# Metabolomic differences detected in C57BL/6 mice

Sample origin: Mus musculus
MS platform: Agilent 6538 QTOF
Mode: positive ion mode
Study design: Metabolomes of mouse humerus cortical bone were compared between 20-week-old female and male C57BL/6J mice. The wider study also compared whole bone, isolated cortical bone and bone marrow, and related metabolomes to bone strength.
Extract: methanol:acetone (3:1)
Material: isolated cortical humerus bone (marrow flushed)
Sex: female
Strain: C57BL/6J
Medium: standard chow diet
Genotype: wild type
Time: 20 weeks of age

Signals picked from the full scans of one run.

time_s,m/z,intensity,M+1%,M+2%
889,116.102,1.4e3,-,-
891,110.941,1.7e3,-,-
894,236.851,1.4e3,-,-
895,120.968,3.2e3,-,-
897,226.948,2.4e3,-,-
897,111.940,2.1e3,-,-
897,245.095,1.7e3,-,-
898,161.981,1.2e3,-,-
900,148.906,2.3e3,-,-
900,112.109,1.2e3,-,-
904,285.276,2.1e3,-,-
904,166.128,1.7e3,-,-
905,220.932,1.6e3,-,-
906,267.113,1.5e3,-,-
908,217.097,4.0e3,-,-
908,141.957,2.2e3,-,-
908,218.915,1.3e3,-,-
909,137.106,2.7e3,-,-
910,114.955,1.8e3,-,-
913,285.271,2.9e3,-,-
913,146.077,1.6e3,-,-
916,138.101,7.0e3,-,-
916,114.088,1.4e3,-,-
919,141.957,2.1e3,-,-
919,215.119,1.5e3,-,-
919,297.164,1.3e3,-,-
919,291.187,1.2e3,-,-
920,193.923,1.7e3,-,-
923,173.076,1.4e3,-,-
924,245.095,1.3e3,-,-
925,134.891,1.6e3,-,-
927,147.028,2.5e3,-,-
927,175.915,2.1e3,-,-
927,291.187,1.2e3,-,-
928,243.936,1.4e3,-,-
929,108.077,1.9e3,-,-
929,111.940,1.7e3,-,-
929,158.972,1.7e3,-,-
931,146.077,1.5e3,-,-
932,148.110,1.6e3,-,-
934,305.154,1.4e3,-,-
934,128.948,1.2e3,-,-
935,231.905,2.3e3,-,-
935,125.984,2.0e3,-,-
935,201.883,1.3e3,-,-
939,244.915,2.7e3,-,-
939,130.155,2.1e3,-,-
939,226.901,1.8e3,-,-
942,220.932,1.7e3,-,-
942,126.965,1.4e3,-,-
943,285.276,2.5e3,-,-
943,108.080,1.3e3,-,-
943,139.104,1.3e3,-,-
946,215.124,1.4e3,-,-
947,305.148,1.6e3,-,-
949,123.962,2.2e3,-,-
949,108.077,1.9e3,-,-
949,198.909,1.6e3,-,-
951,137.106,2.4e3,-,-
953,110.941,1.8e3,-,-
955,141.953,2.7e3,-,-
955,120.964,2.5e3,-,-
955,126.961,1.7e3,-,-
957,226.948,2.2e3,-,-
959,158.972,1.5e3,-,-
961,141.957,2.0e3,-,-
962,217.103,3.8e3,-,-
962,214.136,1.9e3,-,-
962,108.080,1.6e3,-,-
962,111.943,1.6e3,-,-
966,212.140,1.6e3,-,-
969,215.119,1.8e3,-,-
969,111.940,1.5e3,-,-
970,114.088,1.2e3,-,-
972,305.148,1.6e3,-,-
973,114.955,1.8e3,-,-
973,305.154,1.3e3,-,-
974,116.973,1.7e3,-,-
974,420.832,1.4e3,-,-
976,217.103,4.8e3,-,-
977,162.916,1.2e3,-,-
979,141.957,2.7e3,-,-
979,174.874,1.2e3,-,-
980,120.968,3.0e3,-,-
980,158.972,1.8e3,-,-
980,270.912,1.8e3,-,-
980,114.951,1.7e3,-,-
980,245.095,1.7e3,-,-
983,134.891,1.9e3,-,-
983,240.953,1.8e3,-,-
987,120.964,2.9e3,-,-
987,269.129,1.2e3,-,-
987,143.149,1.2e3,-,-
989,276.886,1.4e3,-,-
989,239.234,1.4e3,-,-
992,226.948,2.0e3,-,-
992,110.056,1.5e3,-,-
995,137.106,2.1e3,-,-
995,161.977,1.6e3,-,-
995,126.961,1.5e3,-,-
